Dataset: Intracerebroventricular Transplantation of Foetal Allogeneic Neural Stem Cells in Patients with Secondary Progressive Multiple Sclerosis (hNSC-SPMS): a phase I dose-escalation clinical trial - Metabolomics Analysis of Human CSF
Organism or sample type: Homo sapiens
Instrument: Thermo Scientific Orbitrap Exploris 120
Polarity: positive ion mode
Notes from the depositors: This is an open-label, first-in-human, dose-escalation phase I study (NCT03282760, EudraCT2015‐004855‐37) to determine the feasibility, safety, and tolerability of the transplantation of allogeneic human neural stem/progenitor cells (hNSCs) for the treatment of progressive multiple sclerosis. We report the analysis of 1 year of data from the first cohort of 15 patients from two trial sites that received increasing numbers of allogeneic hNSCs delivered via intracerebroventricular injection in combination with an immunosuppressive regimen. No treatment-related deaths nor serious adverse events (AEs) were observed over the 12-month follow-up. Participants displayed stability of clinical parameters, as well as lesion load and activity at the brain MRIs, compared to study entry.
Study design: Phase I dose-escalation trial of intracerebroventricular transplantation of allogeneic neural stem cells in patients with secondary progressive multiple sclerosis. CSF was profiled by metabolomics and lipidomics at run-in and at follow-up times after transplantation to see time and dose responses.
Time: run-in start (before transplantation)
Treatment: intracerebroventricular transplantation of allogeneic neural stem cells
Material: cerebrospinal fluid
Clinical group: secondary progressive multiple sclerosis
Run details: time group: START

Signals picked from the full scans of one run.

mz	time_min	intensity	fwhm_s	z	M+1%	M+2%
706.173	2.63	1.1e5	1	-	-	-
521.118	2.63	1.1e5	1	1	41	27
776.233	2.63	1.0e5	4	-	-	-
599.088	2.63	4.8e4	2	-	-	-
248.170	2.63	4.5e4	11	-	-	-
355.070	2.64	6.6e5	1	-	-	-
83.060	2.64	5.5e5	3	-	-	-
124.087	2.64	5.2e5	3	-	-	-
852.231	2.64	4.8e5	3	1	82	69
97.076	2.64	2.8e5	1	-	-	-
87.092	2.64	2.8e5	1	-	-	-
128.118	2.64	2.3e5	4	-	-	-
373.081	2.64	2.1e5	1	-	-	-
600.469	2.64	2.0e5	2	1	31	-
126.103	2.64	1.6e5	4	-	-	-
122.071	2.64	1.5e5	2	-	-	-
110.071	2.64	1.4e5	4	-	-	-
644.495	2.64	1.4e5	2	-	-	-
111.092	2.64	1.3e5	4	-	-	-
112.087	2.64	9.6e4	1	-	-	-
572.151	2.64	7.4e4	2	-	-	-
95.060	2.64	7.2e4	3	-	-	-
880.169	2.64	6.2e4	2	1	54	-
141.102	2.64	6.2e4	11	-	-	-
88.076	2.64	6.2e4	10	-	-	-
165.113	2.64	5.5e4	2	-	-	-
131.082	2.64	4.2e4	2	-	-	-
120.056	2.64	4.1e4	2	-	-	-
880.263	2.64	4.0e4	2	-	-	-
876.158	2.64	3.8e4	2	-	-	-
102.128	2.64	2.7e5	13	-	-	-
101.071	2.64	1.1e5	2	-	-	-
728.143	2.64	5.3e4	2	-	-	-
605.424	2.65	3.6e5	2	1	35	7
423.308	2.65	2.4e5	1	-	-	-
632.154	2.65	1.4e5	1	-	-	-
639.107	2.65	1.2e5	1	1	29	-
577.105	2.65	6.8e4	2	1	44	-
680.348	2.65	4.9e4	1	-	-	-
74.060	2.65	4.4e4	3	-	-	-
